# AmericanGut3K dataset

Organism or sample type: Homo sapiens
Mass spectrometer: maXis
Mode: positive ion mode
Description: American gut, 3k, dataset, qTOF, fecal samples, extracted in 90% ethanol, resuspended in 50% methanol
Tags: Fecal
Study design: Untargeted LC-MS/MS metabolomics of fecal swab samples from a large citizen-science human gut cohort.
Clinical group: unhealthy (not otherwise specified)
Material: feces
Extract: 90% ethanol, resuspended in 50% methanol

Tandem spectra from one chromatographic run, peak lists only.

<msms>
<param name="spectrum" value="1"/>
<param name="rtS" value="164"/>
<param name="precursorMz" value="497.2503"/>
<masses>495.241 437.235</masses>
<heights>100 12</heights>
</msms>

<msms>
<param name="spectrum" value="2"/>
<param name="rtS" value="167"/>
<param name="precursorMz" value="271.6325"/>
<masses>251.080 249.117 233.072 227.106 207.053 205.092 189.042 183.078 163.026 161.062</masses>
<heights>40 100 49 24 32 23 25 29 25 22</heights>
</msms>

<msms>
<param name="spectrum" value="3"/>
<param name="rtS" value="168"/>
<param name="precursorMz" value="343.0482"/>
<masses>343.051 296.161 245.035 227.023 209.012 187.028 169.018 151.008 134.001 132.997</masses>
<heights>100 13 74 51 64 19 13 19 13 15</heights>
</msms>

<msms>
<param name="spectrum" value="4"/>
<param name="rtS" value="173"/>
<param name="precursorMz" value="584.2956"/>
<masses>584.297 581.351 527.295 526.290 525.288</masses>
<heights>100 5 2 15 47</heights>
</msms>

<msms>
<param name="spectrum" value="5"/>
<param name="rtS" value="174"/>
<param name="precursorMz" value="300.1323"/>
<masses>300.133 248.904 221.067 213.056 189.045 161.066 139.060 107.088 99.982 77.010</masses>
<heights>100 7 7 7 7 7 6 7 7 7</heights>
</msms>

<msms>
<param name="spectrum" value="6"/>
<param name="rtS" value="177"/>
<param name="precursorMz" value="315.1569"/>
<masses>315.158 293.144 277.096 251.082 207.054 196.084 177.112 166.090 133.087 89.059</masses>
<heights>100 16 7 8 11 7 4 6 4 7</heights>
</msms>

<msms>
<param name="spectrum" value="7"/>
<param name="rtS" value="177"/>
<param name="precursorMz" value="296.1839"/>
<masses>221.138 177.112 155.098 146.094 133.086 124.081 102.068 89.059 87.042 80.054</masses>
<heights>8 19 19 13 100 26 19 79 6 10</heights>
</msms>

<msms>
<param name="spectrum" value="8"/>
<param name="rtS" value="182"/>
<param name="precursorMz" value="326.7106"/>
<masses>318.197 221.140 199.127 177.112 155.098 144.077 133.086 124.082 103.038 89.058</masses>
<heights>14 17 12 51 15 31 100 34 16 93</heights>
</msms>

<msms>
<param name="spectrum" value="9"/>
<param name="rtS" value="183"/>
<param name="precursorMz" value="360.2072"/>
<masses>241.137 219.121 195.125 177.112 166.093 155.067 133.086 99.046 89.060 87.043</masses>
<heights>16 10 13 24 20 17 46 21 100 12</heights>
</msms>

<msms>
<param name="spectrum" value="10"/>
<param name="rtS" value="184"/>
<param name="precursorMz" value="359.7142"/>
<masses>351.203 232.129 210.116 188.104 177.112 166.091 155.098 144.078 133.087 89.060</masses>
<heights>32 12 25 24 25 34 11 26 63 100</heights>
</msms>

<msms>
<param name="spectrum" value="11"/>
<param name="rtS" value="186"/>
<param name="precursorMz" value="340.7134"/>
<masses>177.110 155.101 146.094 134.088 133.086 124.080 107.072 102.068 89.059 80.055</masses>
<heights>42 32 20 14 100 19 10 40 100 15</heights>
</msms>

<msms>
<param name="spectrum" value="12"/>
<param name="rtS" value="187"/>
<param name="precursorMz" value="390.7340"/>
<masses>382.220 370.171 285.168 263.151 243.124 241.137 177.110 133.085 122.062 89.059</masses>
<heights>27 16 19 26 17 29 28 52 16 100</heights>
</msms>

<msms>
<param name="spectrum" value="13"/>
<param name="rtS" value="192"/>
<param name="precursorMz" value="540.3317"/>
<masses>534.802 534.295 532.320 531.820 524.314 523.810 523.307 177.113 133.086 89.059</masses>
<heights>41 67 37 50 17 73 100 14 56 53</heights>
</msms>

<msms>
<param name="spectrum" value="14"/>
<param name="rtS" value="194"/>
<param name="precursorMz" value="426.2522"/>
<masses>417.745 417.239 232.131 210.115 188.103 177.113 166.089 144.076 133.086 89.059</masses>
<heights>42 87 25 31 55 52 47 34 95 100</heights>
</msms>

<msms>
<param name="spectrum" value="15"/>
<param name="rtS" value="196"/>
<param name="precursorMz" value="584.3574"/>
<masses>578.824 578.324 576.850 576.348 575.844 567.832 567.331 177.112 133.085 89.059</masses>
<heights>35 100 24 47 76 62 82 25 74 56</heights>
</msms>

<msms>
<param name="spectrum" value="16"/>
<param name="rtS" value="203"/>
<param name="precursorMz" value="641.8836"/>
<masses>641.892 634.372 633.868 633.370 589.345 283.175 177.112 133.087 89.060 87.043</masses>
<heights>26 18 46 61 17 13 38 97 100 21</heights>
</msms>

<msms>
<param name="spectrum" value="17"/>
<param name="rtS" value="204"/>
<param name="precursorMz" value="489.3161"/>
<masses>481.308 480.808 472.286 243.152 221.137 177.112 133.084 103.040 89.060 87.044</masses>
<heights>23 53 33 21 21 49 92 23 100 21</heights>
</msms>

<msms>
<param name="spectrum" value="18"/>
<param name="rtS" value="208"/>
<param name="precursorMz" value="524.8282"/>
<masses>265.164 243.150 221.139 199.125 177.114 175.096 133.086 124.083 102.067 89.060</masses>
<heights>12 13 38 17 48 9 60 10 16 100</heights>
</msms>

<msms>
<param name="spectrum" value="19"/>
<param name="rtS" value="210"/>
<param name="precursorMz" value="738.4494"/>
<masses>738.448 732.914 732.418 730.948 730.438 729.941 721.430 177.112 133.084 89.060</masses>
<heights>46 30 42 31 96 100 25 42 88 86</heights>
</msms>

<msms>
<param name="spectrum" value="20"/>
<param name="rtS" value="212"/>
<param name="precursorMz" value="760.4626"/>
<masses>760.463 754.429 752.952 752.454 751.950 437.235 177.113 133.087 89.060 87.043</masses>
<heights>31 50 35 66 82 14 15 100 65 18</heights>
</msms>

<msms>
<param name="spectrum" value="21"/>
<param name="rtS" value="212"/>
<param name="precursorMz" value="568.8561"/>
<masses>560.347 243.154 221.139 199.120 188.109 177.113 134.089 133.086 103.038 89.060</masses>
<heights>19 31 46 14 14 43 11 100 12 82</heights>
</msms>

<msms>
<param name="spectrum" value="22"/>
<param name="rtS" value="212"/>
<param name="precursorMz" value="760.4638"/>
<masses>760.462 754.927 754.425 752.962 752.456 751.949 525.294 283.170 133.084 89.060</masses>
<heights>54 27 55 47 38 79 32 26 100 88</heights>
</msms>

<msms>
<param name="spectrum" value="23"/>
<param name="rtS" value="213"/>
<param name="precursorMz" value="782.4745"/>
<masses>782.470 776.944 776.448 774.996 774.469 773.958 305.158 177.112 133.087 89.061</masses>
<heights>70 29 42 37 74 100 27 74 86 27</heights>
</msms>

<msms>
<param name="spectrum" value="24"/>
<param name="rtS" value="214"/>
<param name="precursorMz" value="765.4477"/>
<masses>765.443 763.419 762.930 762.410 754.929 754.435 753.457 525.282 133.085 89.059</masses>
<heights>51 38 72 40 34 38 23 24 100 62</heights>
</msms>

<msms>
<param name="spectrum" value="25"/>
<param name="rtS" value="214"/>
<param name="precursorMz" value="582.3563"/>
<masses>243.149 221.137 219.117 199.125 177.113 155.097 146.094 133.086 102.069 89.059</masses>
<heights>25 24 12 29 65 13 9 100 10 59</heights>
</msms>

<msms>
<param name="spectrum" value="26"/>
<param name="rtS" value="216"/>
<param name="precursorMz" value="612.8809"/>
<masses>612.874 611.318 601.839 265.164 221.138 210.118 199.129 177.112 133.085 89.061</masses>
<heights>20 23 16 21 41 15 27 46 100 77</heights>
</msms>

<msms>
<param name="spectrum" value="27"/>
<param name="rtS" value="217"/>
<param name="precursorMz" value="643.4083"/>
<masses>643.410 637.878 637.371 635.898 635.397 634.896 221.137 177.114 133.086 89.060</masses>
<heights>100 19 14 19 47 66 19 34 67 71</heights>
</msms>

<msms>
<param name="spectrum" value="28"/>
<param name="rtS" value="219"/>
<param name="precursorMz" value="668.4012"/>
<masses>668.399 666.423 665.925 665.420 659.886 657.409 656.913 177.113 133.088 89.059</masses>
<heights>45 37 78 100 33 53 58 47 80 70</heights>
</msms>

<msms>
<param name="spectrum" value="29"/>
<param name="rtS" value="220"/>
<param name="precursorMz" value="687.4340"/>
<masses>687.436 681.395 680.429 679.923 679.421 678.922 232.128 177.111 133.087 89.059</masses>
<heights>100 21 10 10 35 42 10 21 47 23</heights>
</msms>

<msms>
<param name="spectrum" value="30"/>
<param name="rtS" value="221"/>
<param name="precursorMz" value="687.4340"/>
<masses>687.436 679.927 679.426 678.921 177.113 166.089 146.095 133.087 131.072 89.059</masses>
<heights>100 26 32 23 11 11 14 52 10 24</heights>
</msms>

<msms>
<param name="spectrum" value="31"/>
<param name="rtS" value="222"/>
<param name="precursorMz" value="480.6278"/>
<masses>254.143 221.138 210.116 177.112 166.088 155.103 134.091 133.087 89.059 80.054</masses>
<heights>17 36 18 44 26 13 14 62 100 20</heights>
</msms>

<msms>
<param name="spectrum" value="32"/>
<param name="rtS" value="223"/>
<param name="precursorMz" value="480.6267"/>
<masses>254.140 221.139 188.104 177.110 166.090 155.103 146.095 133.085 102.069 89.060</masses>
<heights>16 26 17 63 46 16 16 87 20 100</heights>
</msms>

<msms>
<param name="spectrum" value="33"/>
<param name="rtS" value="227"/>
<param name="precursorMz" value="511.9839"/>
<masses>309.190 215.129 190.114 177.113 166.088 146.093 133.086 124.081 89.059 87.045</masses>
<heights>11 21 13 58 14 13 100 39 38 17</heights>
</msms>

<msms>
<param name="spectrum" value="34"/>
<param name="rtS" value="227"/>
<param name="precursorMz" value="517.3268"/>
<masses>274.189 243.150 221.138 215.130 190.120 177.113 146.091 133.085 89.060 80.056</masses>
<heights>15 21 43 24 18 68 23 100 64 15</heights>
</msms>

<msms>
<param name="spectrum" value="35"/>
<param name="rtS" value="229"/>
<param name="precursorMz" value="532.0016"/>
<masses>465.259 243.154 221.137 177.115 166.094 155.098 133.084 131.068 124.080 89.060</masses>
<heights>11 17 35 42 17 21 31 10 20 100</heights>
</msms>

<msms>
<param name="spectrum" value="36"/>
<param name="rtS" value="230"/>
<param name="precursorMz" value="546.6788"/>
<masses>544.268 265.167 254.141 221.139 177.112 155.099 133.086 102.065 89.059 80.054</masses>
<heights>14 13 15 24 44 13 100 13 33 17</heights>
</msms>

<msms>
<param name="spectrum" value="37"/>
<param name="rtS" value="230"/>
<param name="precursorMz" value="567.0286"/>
<masses>563.029 561.359 555.689 265.163 221.139 199.127 177.112 144.079 133.088 89.059</masses>
<heights>18 17 15 17 27 19 44 16 96 100</heights>
</msms>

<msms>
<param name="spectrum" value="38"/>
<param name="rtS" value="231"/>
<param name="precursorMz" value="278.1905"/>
<masses>278.191 250.155 249.150 235.134 234.128 220.112 219.105 201.150 186.128 158.094</masses>
<heights>100 2 7 2 23 1 3 2 6 2</heights>
</msms>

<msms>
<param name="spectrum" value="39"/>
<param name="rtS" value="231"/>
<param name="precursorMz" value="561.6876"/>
<masses>559.226 221.138 215.123 188.105 177.112 157.085 133.087 117.095 89.061 87.044</masses>
<heights>17 40 19 18 32 16 86 19 100 24</heights>
</msms>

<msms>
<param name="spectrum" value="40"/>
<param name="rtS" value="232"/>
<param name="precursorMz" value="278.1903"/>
<masses>278.190 250.155 249.150 248.144 235.131 234.128 201.150 186.127 172.112 141.129</masses>
<heights>100 2 9 2 3 19 2 5 1 1</heights>
</msms>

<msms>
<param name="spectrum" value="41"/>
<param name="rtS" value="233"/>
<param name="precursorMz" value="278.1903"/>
<masses>278.190 249.150 248.141 235.130 234.128 219.104 201.151 200.143 186.128 158.097</masses>
<heights>100 8 1 5 23 3 2 2 6 1</heights>
</msms>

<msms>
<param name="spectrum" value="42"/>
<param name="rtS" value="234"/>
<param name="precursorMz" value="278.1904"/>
<masses>278.191 250.154 249.150 248.144 235.130 234.128 219.103 201.150 200.147 186.129</masses>
<heights>100 2 9 1 3 18 2 2 1 6</heights>
</msms>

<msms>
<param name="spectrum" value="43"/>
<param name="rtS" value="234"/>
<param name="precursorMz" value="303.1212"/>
<masses>303.120 301.092 298.166 287.116 276.018 227.130 224.156 188.076 115.056 106.142</masses>
<heights>100 9 9 11 14 13 9 11 9 14</heights>
</msms>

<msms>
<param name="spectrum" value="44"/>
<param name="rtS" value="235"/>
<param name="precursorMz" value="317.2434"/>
<masses>317.243 315.132 199.188 199.044 198.184 185.026 171.010</masses>
<heights>42 3 19 3 100 5 4</heights>
</msms>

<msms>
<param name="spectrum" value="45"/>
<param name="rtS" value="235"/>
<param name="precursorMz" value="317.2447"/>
<masses>317.242 199.188 198.185 185.029</masses>
<heights>48 17 100 3</heights>
</msms>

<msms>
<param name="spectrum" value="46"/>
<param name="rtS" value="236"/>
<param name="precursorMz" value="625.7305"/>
<masses>624.036 623.030 622.029 540.007 477.988 245.938 212.915 177.113 133.088 89.061</masses>
<heights>19 84 100 14 9 11 10 16 18 15</heights>
</msms>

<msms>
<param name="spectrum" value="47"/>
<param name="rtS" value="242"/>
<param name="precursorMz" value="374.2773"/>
<masses>374.277 357.275 356.266 355.264 261.185 213.162 199.149 187.149 159.117 133.102</masses>
<heights>22 3 25 100 8 3 6 4 5 4</heights>
</msms>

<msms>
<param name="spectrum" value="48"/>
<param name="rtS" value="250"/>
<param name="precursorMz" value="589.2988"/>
<masses>589.305 465.225 464.217 421.229 404.196 348.209 347.194 346.194 345.199 333.180</masses>
<heights>100 33 76 21 31 17 31 49 20 26</heights>
</msms>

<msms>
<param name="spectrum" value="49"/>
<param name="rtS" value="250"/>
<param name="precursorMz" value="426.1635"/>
<masses>403.146 389.269 389.239 384.117 367.175 365.187 328.132 162.133 155.051 79.055</masses>
<heights>100 35 39 34 30 32 28 26 25 28</heights>
</msms>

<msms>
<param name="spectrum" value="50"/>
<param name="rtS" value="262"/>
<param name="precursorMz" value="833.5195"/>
<masses>833.524 430.265 429.261 428.251 427.245 424.306 408.282 407.279 389.270 353.246</masses>
<heights>8 24 100 10 41 15 11 31 17 19</heights>
</msms>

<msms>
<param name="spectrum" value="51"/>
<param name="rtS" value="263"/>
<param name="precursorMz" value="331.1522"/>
<masses>331.151 323.158 306.095 286.047 265.183 215.097 206.127 190.017 189.014 147.115</masses>
<heights>100 11 9 10 7 9 10 14 8 7</heights>
</msms>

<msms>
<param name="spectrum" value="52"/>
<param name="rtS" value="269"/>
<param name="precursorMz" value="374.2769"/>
<masses>356.269 355.263 337.250 247.170 229.158 187.148 149.130 147.118 120.089 81.070</masses>
<heights>41 100 12 16 9 8 8 11 7 9</heights>
</msms>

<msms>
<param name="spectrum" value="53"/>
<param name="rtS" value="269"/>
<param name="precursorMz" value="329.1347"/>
<masses>329.135 311.052 296.222 271.135 231.117 217.112 206.047 201.083 181.116 150.027</masses>
<heights>100 9 7 7 7 7 8 8 13 8</heights>
</msms>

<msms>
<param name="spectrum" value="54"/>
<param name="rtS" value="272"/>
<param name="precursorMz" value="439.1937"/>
<masses>439.197 437.167 408.220 379.171 365.126 319.158 289.984 227.193 177.129 106.053</masses>
<heights>100 10 7 25 7 17 8 8 8 8</heights>
</msms>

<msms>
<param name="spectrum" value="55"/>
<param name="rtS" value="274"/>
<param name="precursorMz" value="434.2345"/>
<masses>413.175 298.173 297.198 297.169 237.148 177.128 135.115 96.090 95.048 81.068</masses>
<heights>21 20 16 65 37 100 23 15 19 18</heights>
</msms>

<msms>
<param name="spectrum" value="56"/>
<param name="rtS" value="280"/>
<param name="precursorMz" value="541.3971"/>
<masses>541.396 539.279 539.200 479.207 465.264 450.662 234.176 233.179 175.131 117.091</masses>
<heights>18 20 20 14 19 15 12 24 54 100</heights>
</msms>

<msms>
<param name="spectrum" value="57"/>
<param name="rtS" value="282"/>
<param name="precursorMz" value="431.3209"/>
<masses>414.302 413.324 413.300 265.211 253.165 239.178 184.104 181.105 134.091 121.883</masses>
<heights>78 85 63 65 65 100 65 69 61 70</heights>
</msms>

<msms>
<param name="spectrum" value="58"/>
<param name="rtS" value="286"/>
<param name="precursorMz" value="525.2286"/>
<masses>525.233 523.326 405.194 385.219 345.169 285.152 246.054 203.145 141.104 95.046</masses>
<heights>100 26 40 10 16 10 10 15 9 16</heights>
</msms>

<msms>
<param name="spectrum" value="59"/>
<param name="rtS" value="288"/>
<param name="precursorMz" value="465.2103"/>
<masses>465.212 405.190 387.204 385.222 325.196 295.152 203.142 187.147 115.032 93.069</masses>
<heights>100 25 14 15 16 13 14 18 12 21</heights>
</msms>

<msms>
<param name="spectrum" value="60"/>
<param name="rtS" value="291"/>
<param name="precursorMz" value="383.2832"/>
<masses>381.187 365.251 261.148 172.143 171.137</masses>
<heights>11 23 3 10 100</heights>
</msms>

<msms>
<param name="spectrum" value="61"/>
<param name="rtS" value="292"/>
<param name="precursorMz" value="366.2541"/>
<masses>364.312 213.060 205.120 172.141 171.138 145.107 139.089 136.004 129.068 93.072</masses>
<heights>7 5 5 16 100 5 5 5 5 5</heights>
</msms>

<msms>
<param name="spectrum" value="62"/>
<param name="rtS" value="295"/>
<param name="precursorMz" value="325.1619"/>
<masses>325.161 323.183 323.161 265.141 207.175 174.994 173.157 125.135 86.098 81.072</masses>
<heights>100 10 6 16 5 18 5 5 8 6</heights>
</msms>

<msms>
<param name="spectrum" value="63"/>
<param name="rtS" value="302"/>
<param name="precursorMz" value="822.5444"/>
<masses>822.535 745.383 701.344 466.252 447.243 283.211 254.253 171.139 133.080 127.112</masses>
<heights>100 18 15 14 20 12 13 98 18 13</heights>
</msms>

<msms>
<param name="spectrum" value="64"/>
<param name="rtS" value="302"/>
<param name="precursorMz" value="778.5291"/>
<masses>454.395 391.292 374.274 373.276 355.261 355.194 343.132 339.191 279.175 171.140</masses>
<heights>14 42 13 27 32 21 16 21 14 100</heights>
</msms>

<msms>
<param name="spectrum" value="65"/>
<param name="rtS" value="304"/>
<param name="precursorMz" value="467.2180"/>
<masses>414.169 409.157 407.200 391.142 348.194 347.183 287.162 233.129 171.139 105.069</masses>
<heights>78 96 82 100 56 75 52 50 96 51</heights>
</msms>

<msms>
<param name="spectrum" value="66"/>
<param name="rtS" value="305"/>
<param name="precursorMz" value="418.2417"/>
<masses>414.161 409.156 399.319 391.146 373.142 341.192 277.004 221.152 175.149 161.135</masses>
<heights>29 79 13 100 14 15 19 17 15 14</heights>
</msms>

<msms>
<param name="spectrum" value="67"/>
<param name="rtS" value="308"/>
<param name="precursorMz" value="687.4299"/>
<masses>390.278 389.270 373.277 335.231 313.233 175.095 159.118 124.080 119.084 87.045</masses>
<heights>13 100 20 18 9 9 16 14 14 9</heights>
</msms>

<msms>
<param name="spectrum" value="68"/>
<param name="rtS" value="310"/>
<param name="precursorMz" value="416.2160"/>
<masses>416.215 414.170 391.145 341.191 281.176 281.138 221.154 135.082 120.089 119.085</masses>
<heights>5 5 8 5 4 4 4 15 10 100</heights>
</msms>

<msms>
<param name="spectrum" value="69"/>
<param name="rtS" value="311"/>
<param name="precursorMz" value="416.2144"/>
<masses>414.159 409.160 391.160 371.667 355.130 135.080 131.086 120.088 119.086 119.064</masses>
<heights>5 7 6 4 4 29 5 18 100 4</heights>
</msms>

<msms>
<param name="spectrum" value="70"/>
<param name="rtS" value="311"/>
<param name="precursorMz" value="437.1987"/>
<masses>435.265 426.466 425.165 414.165 409.162 407.123 392.162 391.149 120.088 95.078</masses>
<heights>100 35 43 66 48 57 43 71 40 31</heights>
</msms>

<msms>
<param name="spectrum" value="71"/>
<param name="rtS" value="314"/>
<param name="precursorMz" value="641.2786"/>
<masses>641.275 639.298 582.270 581.253 579.279 459.235 259.171 199.144 171.121 131.089</masses>
<heights>100 32 21 24 19 19 26 22 18 18</heights>
</msms>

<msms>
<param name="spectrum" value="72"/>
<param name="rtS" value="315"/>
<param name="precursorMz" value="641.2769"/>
<masses>641.279 639.297 582.266 581.252 579.268 521.236 519.250 200.151 199.148 157.105</masses>
<heights>100 41 10 27 7 20 8 10 18 7</heights>
</msms>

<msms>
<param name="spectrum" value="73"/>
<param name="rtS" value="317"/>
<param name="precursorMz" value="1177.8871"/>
<masses>787.602 786.595 785.593 375.288 358.283 357.280 339.267</masses>
<heights>4 17 25 7 21 100 5</heights>
</msms>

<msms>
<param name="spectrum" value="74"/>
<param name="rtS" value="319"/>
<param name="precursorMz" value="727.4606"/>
<masses>725.333 434.300 433.296 417.283 416.290 415.282 359.291 358.280 357.276 161.133</masses>
<heights>15 9 29 10 23 100 10 24 17 10</heights>
</msms>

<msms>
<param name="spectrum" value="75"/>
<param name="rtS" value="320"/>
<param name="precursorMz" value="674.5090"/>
<masses>674.506 657.496 496.266 393.243 357.143 175.134 155.089 146.956 133.087 117.092</masses>
<heights>100 23 15 14 15 20 26 13 17 22</heights>
</msms>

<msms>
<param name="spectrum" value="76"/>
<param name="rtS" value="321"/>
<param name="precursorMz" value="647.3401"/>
<masses>645.338 594.321 511.292 393.230 353.176 337.164 336.166 335.165 331.189 211.150</masses>
<heights>14 14 14 15 61 14 21 100 31 20</heights>
</msms>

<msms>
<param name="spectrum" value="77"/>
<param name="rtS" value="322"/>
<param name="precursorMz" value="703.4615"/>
<masses>374.277 373.274 357.281 356.267 355.264 351.136 337.250 319.235 281.191 159.115</masses>
<heights>21 91 36 15 100 9 31 14 11 9</heights>
</msms>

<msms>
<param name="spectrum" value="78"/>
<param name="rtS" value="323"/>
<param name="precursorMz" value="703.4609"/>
<masses>405.163 374.279 373.273 357.275 356.266 355.263 338.257 337.253 213.165 159.118</masses>
<heights>5 25 100 15 28 100 8 28 6 6</heights>
</msms>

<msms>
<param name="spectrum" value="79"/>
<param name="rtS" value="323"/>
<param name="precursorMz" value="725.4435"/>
<masses>723.314 721.318 415.271 414.270 413.267 356.265 355.257 225.164</masses>
<heights>3 3 6 32 100 4 4 10</heights>
</msms>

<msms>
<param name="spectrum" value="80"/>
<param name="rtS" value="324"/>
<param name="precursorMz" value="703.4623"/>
<masses>374.277 373.275 371.160 356.269 355.264 338.254 337.253 227.180 213.167 145.100</masses>
<heights>26 81 6 27 100 12 25 5 6 5</heights>
</msms>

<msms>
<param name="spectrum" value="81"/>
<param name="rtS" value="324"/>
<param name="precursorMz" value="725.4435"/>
<masses>721.312 667.298 645.315 415.278 414.270 413.268 355.262 345.215 285.179 225.163</masses>
<heights>6 9 6 6 29 100 5 7 5 14</heights>
</msms>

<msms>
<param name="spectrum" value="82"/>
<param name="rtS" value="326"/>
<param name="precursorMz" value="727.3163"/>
<masses>727.321 725.336 668.300 667.299 665.316 607.283 414.273 413.264 285.185 225.168</masses>
<heights>80 64 11 19 24 17 35 100 10 9</heights>
</msms>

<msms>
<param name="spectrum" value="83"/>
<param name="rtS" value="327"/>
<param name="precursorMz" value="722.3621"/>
<masses>722.364 720.382 645.349 645.311 413.267 405.158 285.186 283.206 225.165 119.087</masses>
<heights>59 42 28 58 34 28 33 30 100 28</heights>
</msms>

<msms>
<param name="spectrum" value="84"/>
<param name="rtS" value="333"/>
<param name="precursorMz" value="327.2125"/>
<masses>327.212 325.209 290.220 272.985 268.118 208.182 185.009 149.138 135.121 91.056</masses>
<heights>100 10 8 7 8 7 6 8 7 26</heights>
</msms>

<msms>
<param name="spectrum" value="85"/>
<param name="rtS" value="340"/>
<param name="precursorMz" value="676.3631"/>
<masses>674.453 368.193 367.191 359.220 350.184 349.184 199.169 177.110 171.119 89.059</masses>
<heights>24 22 47 23 34 100 44 25 19 17</heights>
</msms>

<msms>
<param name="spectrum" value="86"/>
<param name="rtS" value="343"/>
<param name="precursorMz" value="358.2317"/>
<masses>340.282 297.217 237.182 177.164 149.130 121.100 107.085 95.086 93.069 81.069</masses>
<heights>17 16 24 100 13 35 12 42 30 24</heights>
</msms>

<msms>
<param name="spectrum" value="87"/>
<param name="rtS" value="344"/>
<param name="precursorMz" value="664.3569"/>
<masses>664.358 588.308 587.306 585.326 527.291 347.222 287.201 227.180 171.119 143.087</masses>
<heights>19 18 66 13 16 23 29 100 16 14</heights>
</msms>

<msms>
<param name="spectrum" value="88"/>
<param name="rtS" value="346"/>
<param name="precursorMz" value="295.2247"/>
<masses>295.225 293.194 237.222 195.184 177.163 139.105 115.076 97.065 83.087 81.074</masses>
<heights>100 8 16 6 10 6 6 7 7 9</heights>
</msms>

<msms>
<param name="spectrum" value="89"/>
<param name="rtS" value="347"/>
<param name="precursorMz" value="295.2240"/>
<masses>295.223 277.259 276.198 255.758 237.222 178.142 149.138 139.112 121.102 81.073</masses>
<heights>100 11 9 9 15 10 10 9 15 14</heights>
</msms>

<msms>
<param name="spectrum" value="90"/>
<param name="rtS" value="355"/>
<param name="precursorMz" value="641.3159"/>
<masses>641.317 639.370 639.327 581.299 525.227 521.273 465.206 401.226 221.137 213.191</masses>
<heights>100 13 14 21 12 11 17 13 12 19</heights>
</msms>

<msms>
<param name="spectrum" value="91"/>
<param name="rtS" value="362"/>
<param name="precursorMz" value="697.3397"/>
<masses>697.345 695.361 638.322 637.315 577.298 517.279 457.256 397.236 395.262 89.059</masses>
<heights>100 55 7 16 7 8 5 6 5 5</heights>
</msms>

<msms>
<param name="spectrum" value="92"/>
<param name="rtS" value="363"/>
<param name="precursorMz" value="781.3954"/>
<masses>781.395 779.429 778.416 723.366 721.379 663.331 601.330 483.273 481.295 147.119</masses>
<heights>100 19 19 23 26 18 18 19 19 25</heights>
</msms>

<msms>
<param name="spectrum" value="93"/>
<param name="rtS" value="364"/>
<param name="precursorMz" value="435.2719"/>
<masses>418.271 417.258 348.184 347.184 317.209 317.171 203.062 182.054 177.161 140.044</masses>
<heights>20 27 21 100 9 10 11 19 10 9</heights>
</msms>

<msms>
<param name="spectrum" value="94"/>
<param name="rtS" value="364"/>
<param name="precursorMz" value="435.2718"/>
<masses>435.271 418.265 417.254 375.244 348.186 348.146 347.184 266.148 195.064 177.164</masses>
<heights>57 9 16 8 24 8 100 13 9 8</heights>
</msms>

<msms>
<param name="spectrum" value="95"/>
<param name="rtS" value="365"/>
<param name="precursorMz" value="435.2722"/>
<masses>435.272 418.261 417.259 348.187 347.184 266.147 195.063 182.057 177.166 98.983</masses>
<heights>80 14 14 22 100 17 18 25 11 10</heights>
</msms>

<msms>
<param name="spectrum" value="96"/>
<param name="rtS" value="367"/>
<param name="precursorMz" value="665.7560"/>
<masses>665.755 664.110 663.769 247.205 221.137 177.112 133.085 121.064 89.059 87.042</masses>
<heights>97 48 30 42 46 84 100 31 76 33</heights>
</msms>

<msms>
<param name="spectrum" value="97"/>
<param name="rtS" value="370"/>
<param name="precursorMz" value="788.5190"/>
<masses>788.519 785.386 780.001 291.231 247.206 227.200 177.114 133.085 89.059 85.100</masses>
<heights>100 9 11 18 31 14 16 32 27 8</heights>
</msms>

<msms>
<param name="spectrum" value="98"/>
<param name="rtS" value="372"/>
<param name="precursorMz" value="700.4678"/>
<masses>700.467 692.458 691.956 685.472 247.205 228.203 227.201 177.110 133.085 89.059</masses>
<heights>44 10 10 9 11 13 100 9 23 23</heights>
</msms>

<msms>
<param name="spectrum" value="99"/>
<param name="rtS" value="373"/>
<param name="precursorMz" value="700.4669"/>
<masses>700.469 692.459 691.955 685.475 247.207 228.204 227.201 177.111 133.085 89.059</masses>
<heights>21 4 6 7 5 14 100 6 14 15</heights>
</msms>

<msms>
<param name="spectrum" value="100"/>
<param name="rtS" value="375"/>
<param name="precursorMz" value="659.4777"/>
<masses>659.475 656.941 656.441 642.448 641.448 228.204 227.201 177.112 133.086 89.060</masses>
<heights>15 5 5 4 11 13 100 7 12 8</heights>
</msms>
